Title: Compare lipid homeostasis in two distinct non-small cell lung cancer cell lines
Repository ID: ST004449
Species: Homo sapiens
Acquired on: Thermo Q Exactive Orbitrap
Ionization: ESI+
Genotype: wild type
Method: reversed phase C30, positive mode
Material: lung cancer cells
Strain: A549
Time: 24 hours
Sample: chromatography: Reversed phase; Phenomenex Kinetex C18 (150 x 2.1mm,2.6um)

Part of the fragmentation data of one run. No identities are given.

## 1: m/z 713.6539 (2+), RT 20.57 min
60.2746 3
75.1068 3
76.0752 3
81.0698 5
95.0856 5
96.7863 3
103.1823 3
105.0697 63
108.5825 4
117.0696 10
122.0963 7
131.0854 12
145.1012 8
187.1472 4
355.2968 8
384.3252 57
386.3405 27
387.3442 12
401.3515 16
412.3553 8
414.3723 100
431.3986 11
653.3818 4

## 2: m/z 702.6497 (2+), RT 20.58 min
95.0855 4
105.0698 44
106.0734 7
117.0698 19
118.0734 4
122.0962 7
131.0854 26
132.0890 7
143.0854 4
145.1014 11
171.1166 4
173.1318 4
187.1481 4
201.1632 3
215.1788 3
355.2988 15
356.3032 13
358.3103 25
367.2977 4
368.3015 6
375.3376 7
384.3255 85
385.3289 100
401.3519 38
402.3557 45
666.6001 13

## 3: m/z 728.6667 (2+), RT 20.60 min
55.4853 4
59.7627 3
60.0807 5
60.2974 3
77.2805 3
81.0694 3
81.2835 4
95.0857 3
100.1118 4
105.0697 72
117.0697 11
120.0804 4
121.0984 3
122.0956 9
126.8163 3
131.0852 14
145.1008 8
187.1501 4
219.9842 4
250.9195 4
260.2195 4
269.2287 4
273.8486 4
355.2991 15
367.2997 5
384.3256 98
386.3403 100
400.3564 8
401.3517 45
403.3678 15
414.3724 36
647.6311 8
665.5963 12

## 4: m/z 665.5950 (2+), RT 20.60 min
55.0544 3
83.0856 5
100.1119 100
117.1385 20
364.3568 21
366.3721 19
381.3835 91
383.3990 90
647.6434 57

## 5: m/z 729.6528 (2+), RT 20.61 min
61.6670 4
83.0504 5
83.0858 4
95.0856 5
102.0153 4
105.0699 97
106.0732 9
109.1011 7
117.0698 27
122.0965 10
131.0854 37
145.1012 15
159.1169 8
215.1798 6
272.1978 7
285.2216 4
355.2995 12
356.3018 6
383.3299 8
384.3252 100
385.3282 37
386.3421 64
387.3459 33
395.3306 8
401.3527 54
402.3553 12
403.3704 9
404.3705 6
412.3560 57
414.3717 10
415.3750 11
429.3830 21
697.3654 6

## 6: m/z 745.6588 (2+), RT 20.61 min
53.8535 5
55.4942 4
59.0493 6
60.0808 15
68.0745 4
74.7193 5
90.9717 5
105.0698 64
106.0731 12
117.0698 15
122.0961 10
122.4380 5
131.0852 19
143.6795 6
145.1008 7
159.1173 6
232.2532 5
272.4729 6
304.2822 6
304.8403 5
355.2974 12
356.3029 7
384.3256 100
385.3285 49
386.3413 60
387.3446 75
401.3536 65
402.3539 23
403.3676 17
404.3693 17
415.3769 8
418.3465 5
665.5951 16
691.2113 6
695.2394 5
698.0238 6

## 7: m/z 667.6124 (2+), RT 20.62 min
68.1719 4
81.9734 4
83.0854 6
83.9201 4
100.1120 70
101.1154 23
105.0698 99
109.2143 4
117.0698 13
117.1386 11
120.9616 4
122.0964 13
131.0854 25
134.0970 4
145.1010 10
222.8743 4
289.8746 4
307.3883 4
314.2813 4
345.7259 4
355.2982 10
364.3503 5
365.3612 8
366.3695 9
367.3738 9
381.3849 24
382.3856 45
383.3931 46
384.3257 54
384.4006 43
385.4050 34
386.3409 100
401.3515 9
403.3693 7
636.8990 4
649.6512 55

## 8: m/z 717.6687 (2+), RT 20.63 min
77.4591 5
81.0701 6
95.0855 6
105.0698 100
106.0734 7
117.0697 18
122.0964 17
131.0856 19
145.1008 9
214.6276 7
215.1796 7
346.0159 6
353.2824 6
355.2989 17
356.3056 7
359.3129 6
372.3252 24
382.3100 11
384.3258 90
385.3298 37
386.3407 46
387.3443 55
388.3475 11
389.3554 6
391.8349 5
399.3369 17
400.3196 17
401.3511 28
402.3549 13
403.3676 13
404.3698 11
417.3469 22
502.9240 5
652.1725 6
663.5795 7
668.6119 6

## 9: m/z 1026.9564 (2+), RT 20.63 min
105.0700 18
117.0698 7
122.0965 5
131.0853 12
201.1641 4
355.3003 12
367.2965 5
384.3256 100
386.3426 5
401.3517 60
665.5990 28

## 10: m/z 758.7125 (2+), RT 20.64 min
56.4775 4
58.0653 6
60.3054 4
65.3513 3
73.7937 4
74.0964 55
85.1882 5
105.0699 59
117.0701 9
122.0963 7
131.0854 12
177.2192 4
184.0727 5
224.8694 5
224.8928 4
256.5548 5
288.5523 5
300.9666 4
326.0749 5
354.7007 4
355.2993 9
367.2980 5
373.8509 5
384.3263 58
386.3413 19
401.3541 32
414.3725 100
415.3776 10
431.3981 22
440.7767 5
695.6409 8

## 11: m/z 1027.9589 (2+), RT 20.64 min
72.0217 4
78.5786 4
89.3962 5
90.3627 4
90.9760 4
105.0696 25
106.0728 4
108.0417 4
117.0699 17
122.0964 4
131.0855 18
175.9145 5
203.7185 4
283.5389 4
355.2985 17
367.2965 8
384.3255 100
385.3290 59
386.3431 7
401.3519 64
402.3547 45
665.5951 21
666.5984 21
997.3502 5

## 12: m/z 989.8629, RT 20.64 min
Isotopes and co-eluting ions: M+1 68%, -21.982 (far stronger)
218.0226 3
697.2975 4
705.5892 100
989.8600 86

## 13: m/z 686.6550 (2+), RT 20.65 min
95.0853 4
105.0698 91
106.0732 15
117.0696 11
122.0961 11
131.0854 13
132.0889 5
145.1012 6
173.1322 3
355.2986 4
356.3029 8
358.3099 7
384.3256 31
385.3290 48
386.3412 100
387.3444 90
401.3510 9
402.3553 16
403.3681 14
404.3719 13
668.6132 4

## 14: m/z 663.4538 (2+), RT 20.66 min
51.6408 4
52.5055 4
57.0700 10
90.0347 4
91.9915 9
99.1221 4
100.1121 38
108.0261 5
110.1463 4
117.1383 8
119.4055 4
142.3610 5
326.0508 4
364.3560 15
376.7133 6
381.3834 81
383.1394 21
439.2032 61
486.4836 6
495.2652 100
547.9902 5
551.3268 45
607.3839 7
645.6307 22

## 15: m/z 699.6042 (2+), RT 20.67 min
52.6519 7
53.6993 6
54.2315 6
54.7119 6
58.5027 6
60.0686 6
62.2549 6
71.8164 7
80.3366 7
91.9988 8
95.0859 9
104.9995 7
105.0698 100
106.0734 9
109.1015 9
117.0696 15
122.0964 19
123.1162 9
131.0855 29
169.1018 7
198.5713 8
355.3020 14
367.2988 7
382.3087 43
384.3251 100
386.3400 17
387.3436 19
388.3487 8
399.3352 29
400.3620 14
401.3516 31
411.0811 8
415.3771 14
417.3424 10
554.0181 8
663.5759 9

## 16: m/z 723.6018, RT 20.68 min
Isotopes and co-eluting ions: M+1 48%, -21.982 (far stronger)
59.0494 3
91.0032 2
91.9982 4
100.1121 2
101.1383 2
130.0038 2
131.0261 2
136.0402 2
203.2089 2
398.0204 2
723.5994 100

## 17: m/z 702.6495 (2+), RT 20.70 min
81.0698 3
95.0854 4
105.0698 37
106.0731 6
117.0698 23
118.0730 5
122.0960 7
131.0854 27
132.0888 7
143.0852 4
145.1011 10
159.1163 5
173.1323 4
187.1480 4
201.1640 4
355.2986 12
356.3020 13
358.3098 23
367.2981 5
368.3013 5
375.3358 6
384.3254 83
385.3288 100
401.3521 36
402.3557 46
666.6026 11

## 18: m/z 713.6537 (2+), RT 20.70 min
50.3523 3
55.0549 3
77.3761 4
79.3515 4
79.5639 4
80.4545 4
88.7203 5
92.2086 4
105.0699 72
112.0338 4
117.0698 12
117.8695 4
122.0966 6
131.0855 11
145.1010 4
205.2993 5
355.2981 11
355.3917 5
372.9985 4
384.3260 50
386.3403 26
387.3449 10
401.3516 17
412.3565 6
414.3728 100
431.3965 14
583.1871 5

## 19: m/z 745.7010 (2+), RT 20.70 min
55.7699 4
59.0496 6
60.0810 7
105.0697 49
106.0733 11
109.2389 5
117.0696 19
121.0352 5
121.8040 5
122.0961 11
125.2861 4
127.6304 5
131.0854 15
145.1017 7
195.9145 6
296.8775 5
301.4186 6
303.8631 5
331.8693 5
355.2999 17
356.1284 6
384.3257 100
385.3286 38
386.3412 54
387.3449 62
401.3537 54
402.3555 23
403.3675 15
404.3719 16
464.8340 5
665.5970 14
668.6168 11

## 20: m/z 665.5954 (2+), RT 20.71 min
83.0855 7
100.1120 97
117.1385 21
364.3571 25
366.3727 24
381.3834 100
383.3990 91
384.3245 3
647.6444 63

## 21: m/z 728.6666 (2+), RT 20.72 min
60.0808 5
63.7166 3
83.0857 5
105.0698 49
117.0697 11
122.0962 7
128.4336 4
131.0853 12
136.0517 3
145.1011 6
156.6591 3
168.0816 4
171.8421 4
204.2177 4
273.1440 3
302.0435 4
354.9695 4
355.2990 17
367.2975 6
381.3820 5
382.3874 5
384.3254 100
385.4129 4
386.3421 55
401.3523 40
403.3683 7
414.3709 9
471.5461 4
665.5966 8
697.5891 4

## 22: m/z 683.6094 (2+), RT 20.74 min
81.0699 3
83.0854 5
95.0854 5
100.1119 65
101.1152 19
105.0698 34
117.0696 18
117.1383 11
122.0964 4
131.0854 24
145.1009 9
201.1633 4
355.2982 15
364.3565 10
365.3600 23
366.3627 16
367.2989 4
381.3838 48
382.3864 97
383.3897 65
384.3254 100
386.3404 7
401.3525 34
645.6262 4
647.6343 96

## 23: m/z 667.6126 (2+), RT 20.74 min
59.0679 3
81.0702 4
95.0853 6
100.1120 65
101.1156 18
103.2154 3
105.0698 87
117.0699 17
117.1385 13
118.1418 6
131.0854 11
133.7754 3
145.1013 6
161.6594 3
187.1473 5
261.0590 4
266.9339 4
306.3755 4
355.3002 8
364.3557 5
365.3596 7
366.3646 6
367.3745 10
368.3776 8
381.3828 23
382.3867 43
383.3923 42
384.3258 36
384.4022 33
385.4049 25
386.2907 6
386.3411 100
401.3551 7
403.3693 6
649.6516 49

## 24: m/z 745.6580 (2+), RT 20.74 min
53.6048 5
60.0808 16
87.1977 5
88.8298 5
105.0698 58
106.0733 8
117.0697 14
122.0965 11
131.0855 22
145.1013 10
159.1171 5
184.0739 6
201.1639 7
203.5171 6
232.6489 5
291.4034 5
334.8973 5
345.3259 5
354.8758 6
355.2993 11
367.2991 5
375.9178 5
382.9131 5
384.3253 100
385.3288 48
386.3407 53
386.4175 6
387.3445 57
401.3526 67
402.3553 20
403.3688 10
404.3699 15
415.3762 6
517.4449 6
665.5917 12
668.6151 9

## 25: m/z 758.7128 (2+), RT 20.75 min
63.4782 4
74.0964 72
82.6027 4
91.9984 5
105.0699 55
117.0701 12
120.8357 5
122.0962 6
126.6649 4
131.0856 17
145.1017 8
157.0998 4
184.0727 6
194.6492 5
217.2994 5
355.2990 9
384.3261 62
386.3405 19
401.3520 31
414.3723 100
431.3985 19
695.6392 5

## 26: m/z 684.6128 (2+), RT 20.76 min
57.8062 4
59.9045 4
60.1918 4
62.3681 4
67.5424 4
69.0700 5
70.4196 5
100.1118 24
101.1154 7
105.0698 47
106.0734 12
117.0700 23
131.0855 32
132.0885 7
144.0879 5
145.1012 12
168.6850 5
355.2986 9
356.3018 12
366.3630 9
381.3844 11
382.3858 35
383.3890 36
384.3260 59
384.3934 12
385.3289 100
386.3411 25
401.3524 21
402.3567 24
447.9009 5
460.9471 7
648.6364 36

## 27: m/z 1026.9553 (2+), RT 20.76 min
90.6503 5
95.0855 5
105.0698 18
112.5893 5
117.0696 8
120.9180 5
128.2281 5
131.0853 11
144.0648 5
180.3838 6
214.6895 6
227.6217 5
288.6565 5
354.7453 5
355.2989 21
384.3255 100
386.3384 11
401.3527 66
403.3632 7
488.4267 6
665.5948 13
941.4165 6

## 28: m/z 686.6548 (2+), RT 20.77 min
105.0698 88
106.0732 19
117.0698 11
118.0729 3
122.0962 12
131.0854 14
132.0890 5
143.0856 3
145.1010 4
355.3002 6
356.3027 7
358.3107 8
368.3015 3
384.3254 36
385.3290 53
386.3413 94
387.3444 100
401.3526 11
402.3541 15
403.3685 13
404.3720 12
668.6120 5

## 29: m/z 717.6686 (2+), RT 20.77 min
81.0699 6
95.0855 9
95.2663 5
105.0698 100
106.0730 9
117.0700 18
120.0806 5
122.0963 19
131.0850 32
141.4944 5
145.1010 12
155.0851 5
169.1008 5
187.1490 5
355.2959 8
357.9871 5
358.3070 11
359.3135 8
365.2851 8
368.3034 5
372.3239 27
376.3385 5
382.3120 22
384.3255 100
385.3283 40
386.3418 49
387.3448 55
399.3349 23
400.3214 9
401.3528 45
402.3526 15
403.3661 8
404.3705 11
417.3458 27
663.5854 8
668.6174 10

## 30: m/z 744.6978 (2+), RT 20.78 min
59.0605 10
60.0556 4
60.0808 17
105.0698 59
117.0697 9
122.0964 9
131.0851 13
143.0854 3
145.1011 6
173.1328 4
355.2980 9
382.3083 8
384.3252 81
386.3412 100
387.3443 7
399.3367 7
400.3598 4
401.3513 37
403.3674 22
414.3724 5
415.3746 4
416.3772 4
667.6060 8

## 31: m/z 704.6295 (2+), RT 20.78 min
81.0698 6
105.0697 51
106.0733 25
107.0761 8
117.0699 14
118.0731 7
122.0961 7
131.0857 21
132.0889 19
145.1015 9
146.1051 9
246.1839 7
356.3020 13
357.3044 14
358.3098 17
359.3167 34
360.3186 31
368.2995 8
375.3380 8
376.3404 9
377.3407 9
384.3268 33
385.3293 100
386.3323 94
387.3362 42
401.3516 17
402.3559 50
403.3585 38
404.3617 17
410.1165 8
668.6025 17
704.6348 67

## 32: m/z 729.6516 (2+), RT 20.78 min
60.0809 4
61.3699 3
64.9326 3
83.0856 4
95.0854 6
100.4494 4
105.0699 57
106.0729 4
117.0698 26
122.0963 9
131.0855 25
135.1164 5
145.1010 9
173.1328 4
187.1483 6
203.6385 3
355.2981 12
356.2999 8
367.2967 6
384.3257 100
385.3288 30
386.3418 57
387.3417 17
401.3527 44
402.3546 18
403.3673 13
412.3570 49
421.9717 4
429.3835 23
484.3252 5
540.6448 4
586.4359 4
646.0407 5
693.6232 4

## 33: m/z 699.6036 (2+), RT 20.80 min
56.0312 5
56.5247 5
60.3256 6
69.4698 6
71.5189 6
87.9126 6
88.9400 6
91.9982 15
95.0851 7
105.0008 6
105.0698 79
113.4297 6
117.0700 18
122.0967 15
131.0855 19
140.6584 6
145.1006 15
168.9689 7
173.1329 7
215.3715 6
252.5906 7
331.0781 7
355.1645 6
355.2985 13
367.2980 7
382.3106 37
384.3257 100
399.3361 23
400.3128 11
400.3620 29
401.3526 43
417.3461 19
663.5811 17
671.1990 7

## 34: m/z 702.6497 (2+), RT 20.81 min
95.0854 4
105.0697 37
106.0730 8
117.0697 18
118.0729 5
122.0961 6
131.0853 24
132.0882 5
143.0852 4
145.1012 9
187.1478 5
201.1635 4
355.2980 14
356.3014 13
358.3101 23
367.2993 4
368.3014 5
375.3361 7
384.3255 80
385.3286 100
401.3522 38
402.3553 43
639.5817 3
666.5989 14

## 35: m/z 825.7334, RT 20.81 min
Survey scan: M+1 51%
86.0964 7
184.0732 100

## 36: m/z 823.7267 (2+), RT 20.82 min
86.0964 7
124.9997 4
184.0732 100
185.0771 3

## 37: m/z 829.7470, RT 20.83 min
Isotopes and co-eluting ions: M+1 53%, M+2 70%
86.0962 8
124.9996 3
184.0732 100
185.0766 3

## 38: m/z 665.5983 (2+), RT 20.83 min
83.0856 6
100.1120 91
117.1385 22
364.3565 25
366.3724 23
381.3834 95
383.3990 100
647.6445 71

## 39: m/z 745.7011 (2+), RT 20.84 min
59.6865 5
60.0809 21
62.5213 5
77.5894 5
83.0852 7
105.0697 69
106.0732 14
116.2518 5
117.0698 12
119.5383 6
122.0961 15
124.9319 6
131.0853 19
145.1007 11
184.0725 6
187.1490 6
212.0479 5
335.4863 5
355.2993 13
367.2983 11
384.3257 100
385.3296 53
386.3413 49
387.3442 66
401.3528 58
402.3546 36
403.3679 14
404.3705 19
664.5720 8
665.5929 14
779.7774 6

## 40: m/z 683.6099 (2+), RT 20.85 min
81.0698 3
83.0853 4
95.0852 3
100.1119 73
101.1092 3
101.1152 18
105.0697 30
117.0697 16
117.1383 17
118.1417 5
122.0961 4
131.0853 19
143.0857 3
145.1003 4
159.1162 3
173.1317 4
187.1482 3
355.2965 12
364.3558 8
365.3601 22
366.3638 14
367.2992 4
381.3831 40
382.3863 96
383.3410 4
383.3897 60
384.3254 86
386.3420 4
401.3520 31
645.6295 4
647.6345 100
